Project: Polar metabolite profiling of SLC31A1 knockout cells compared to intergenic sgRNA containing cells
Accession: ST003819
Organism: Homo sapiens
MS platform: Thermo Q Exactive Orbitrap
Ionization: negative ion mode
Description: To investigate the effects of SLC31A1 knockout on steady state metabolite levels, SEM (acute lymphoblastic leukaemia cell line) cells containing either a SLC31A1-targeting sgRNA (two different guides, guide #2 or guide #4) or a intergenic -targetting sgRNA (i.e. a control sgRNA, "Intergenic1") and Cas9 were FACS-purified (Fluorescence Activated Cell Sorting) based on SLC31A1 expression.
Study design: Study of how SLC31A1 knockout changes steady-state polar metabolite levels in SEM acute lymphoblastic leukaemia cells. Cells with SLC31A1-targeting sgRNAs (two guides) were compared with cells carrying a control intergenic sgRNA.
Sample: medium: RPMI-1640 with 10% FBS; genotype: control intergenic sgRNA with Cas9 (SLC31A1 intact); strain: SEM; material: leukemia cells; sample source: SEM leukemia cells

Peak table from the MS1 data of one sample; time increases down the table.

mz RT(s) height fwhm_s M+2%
86.000 3 1.4e5 6 -
138.020 10 5.2e5 9 -
152.989 13 1.2e5 7 -
107.036 16 1.7e5 7 -
121.052 16 1.2e5 6 -
132.057 16 9.9e4 5 -
138.020 21 5.4e5 6 -
138.020 25 5.6e5 9 -
121.029 26 2.7e5 61 -
152.989 26 1.2e5 13 -
152.989 35 1.3e5 9 -
166.054 37 1.5e6 17 -
152.989 38 1.2e5 6 -
117.929 41 1.2e5 82 -
106.041 42 1.1e6 5 -
107.036 42 8.2e5 5 -
109.041 42 6.7e5 5 -
121.052 42 4.5e5 7 -
132.057 42 3.4e5 5 -
148.052 42 3.0e5 5 -
145.052 42 2.8e5 5 -
122.036 42 2.5e5 5 -
136.052 42 2.5e5 5 -
163.062 42 2.5e5 5 -
134.036 42 2.4e5 6 -
179.057 42 2.0e5 5 -
82.041 42 1.7e5 5 -
131.036 42 1.7e5 5 -
133.052 42 1.7e5 6 -
91.030 42 1.6e5 5 -
83.025 42 1.5e5 5 -
118.041 42 1.5e5 5 -
95.025 42 1.4e5 7 -
124.052 42 1.2e5 5 -
120.057 42 1.2e5 5 -
150.067 42 1.1e5 6 -
125.036 42 1.1e5 5 -
81.046 42 1.0e5 9 -
159.067 42 9.7e4 6 -
110.036 42 9.2e4 6 -
138.020 58 6.0e5 28 -
106.041 59 6.3e5 5 -
109.041 59 4.9e5 5 -
107.036 59 4.2e5 6 -
121.052 59 3.2e5 7 -
132.057 59 2.9e5 5 -
148.052 59 2.5e5 5 -
134.036 59 2.0e5 5 -
163.062 59 2.0e5 5 -
145.052 59 1.9e5 5 -
122.036 59 1.8e5 7 -
133.052 59 1.6e5 5 -
136.052 59 1.5e5 5 -
120.057 59 1.2e5 5 -
179.057 59 1.1e5 5 -
150.067 59 1.1e5 6 -
159.067 59 1.1e5 5 -
175.063 59 1.1e5 7 -
131.036 59 1.0e5 10 -
162.067 59 9.3e4 6 -
147.068 59 8.9e4 7 -
121.052 65 2.0e5 7 -
107.036 65 1.9e5 6 -
122.036 65 1.3e5 6 -
145.052 65 9.1e4 7 -
138.020 66 6.3e5 9 -
152.989 74 1.5e5 17 -
138.020 80 6.6e5 5 -
166.054 81 1.5e6 25 -
139.007 81 1.2e5 63 -
121.052 85 3.3e5 6 -
148.052 85 2.2e5 6 -
122.036 85 2.0e5 6 -
163.062 85 1.6e5 6 -
145.052 85 1.5e5 4 -
118.041 85 1.2e5 6 -
120.057 85 1.1e5 13 -
159.068 85 9.7e4 5 -
109.041 86 3.6e5 6 -
107.036 86 3.4e5 6 -
106.041 86 3.1e5 6 -
132.057 86 3.0e5 5 -
133.052 86 1.7e5 5 -
136.052 86 1.6e5 5 -
134.036 86 1.6e5 5 -
175.063 86 1.2e5 5 -
179.058 86 1.1e5 10 -
123.056 86 8.9e4 19 -
169.008 90 1.6e5 92 -
907.538 90 9.5e4 7 -
747.521 91 6.7e5 12 -
861.557 91 6.0e5 10 -
911.570 91 4.2e5 9 -
865.510 91 3.3e5 8 -
810.534 91 3.0e5 10 -
913.585 91 2.4e5 10 -
773.539 91 1.5e5 8 -
647.249 91 1.4e5 8 -
717.302 91 1.2e5 8 -
821.537 91 1.1e5 9 -
834.533 92 1.0e6 10 -
883.541 92 9.9e5 10 -
836.551 92 9.5e5 10 -
863.572 92 7.6e5 13 15
775.555 92 5.0e5 9 -
786.535 92 4.8e5 10 -
776.564 92 4.7e5 25 -
812.550 92 3.4e5 9 -
909.555 92 3.2e5 9 -
98.398 92 2.2e5 9 -
87.619 92 1.4e5 12 -
619.219 92 1.3e5 8 -
675.283 92 1.1e5 5 -
98.509 92 1.1e5 9 -
394.271 92 1.1e5 9 -
833.522 92 9.8e4 9 -
772.534 92 9.1e4 8 -
534.302 93 1.0e6 9 -
748.533 93 7.4e5 18 -
722.517 93 5.4e5 25 -
774.550 93 4.4e5 13 -
760.519 93 4.1e5 9 40
72.703 93 3.9e5 8 -
945.361 93 3.3e5 8 -
746.516 93 3.2e5 15 -
668.284 93 2.9e5 8 -
162.982 93 2.5e5 8 -
406.278 93 2.3e5 7 -
506.271 93 2.0e5 8 -
296.260 93 1.9e5 7 -
857.525 93 1.9e5 9 -
300.255 93 1.6e5 7 -
819.523 93 1.6e5 9 -
344.281 93 1.5e5 7 -
476.276 93 1.4e5 6 -
720.501 93 1.4e5 9 -
740.527 93 1.3e5 8 -
341.004 93 1.3e5 8 -
72.814 93 1.0e5 7 -
72.702 93 1.0e5 7 -
881.525 93 1.0e5 9 -
649.128 93 9.7e4 6 -
328.286 94 1.1e6 8 -
434.309 94 1.0e6 9 -
282.280 94 1.0e6 8 -
456.274 94 5.2e5 9 -
697.295 94 4.7e5 8 -
892.577 94 4.1e5 21 -
239.060 94 3.7e5 10 -
223.028 94 3.7e5 9 -
300.291 94 3.3e5 7 -
298.275 94 3.0e5 7 -
326.270 94 2.9e5 7 -
284.296 94 2.8e5 8 -
254.249 94 2.5e5 7 -
698.561 94 2.2e5 10 -
536.504 94 2.2e5 7 -
313.079 94 1.9e5 8 -
670.300 94 1.9e5 6 -
488.257 94 1.6e5 6 -
516.288 94 1.5e5 7 -
310.275 94 1.4e5 7 -
448.244 94 1.2e5 7 -
280.265 94 1.1e5 5 -
352.286 94 1.1e5 6 -
332.175 94 1.0e5 8 -
162.978 94 1.0e5 6 -
359.015 94 9.5e4 6 -
868.577 95 8.7e5 21 -
764.529 95 6.8e5 13 -
473.283 95 5.9e5 8 -
381.247 95 2.4e5 8 -
395.262 95 2.0e5 7 -
795.563 95 1.3e5 8 -
823.588 95 1.2e5 7 -
714.512 95 1.1e5 6 -
816.545 95 1.1e5 6 -
630.265 95 9.9e4 5 -
804.580 95 9.4e4 7 -
750.550 97 9.8e5 25 29
353.216 97 3.2e5 8 -
778.573 97 1.9e5 10 -
91.178 97 1.8e5 9 -
854.598 97 1.6e5 8 -
149.010 97 1.2e5 8 -
353.200 97 1.1e5 6 -
297.048 97 1.1e5 9 -
277.145 97 1.1e5 9 -
792.544 98 1.5e6 24 -
742.542 98 7.6e5 24 -
336.327 98 4.7e5 10 -
896.606 98 3.5e5 14 -
367.231 98 2.9e5 7 -
806.561 98 2.4e5 10 -
856.613 98 1.4e5 8 -
818.560 99 9.2e5 23 -
686.426 99 6.6e5 7 -
842.562 99 5.1e5 20 -
866.562 99 4.6e5 12 -
872.607 99 4.4e5 22 -
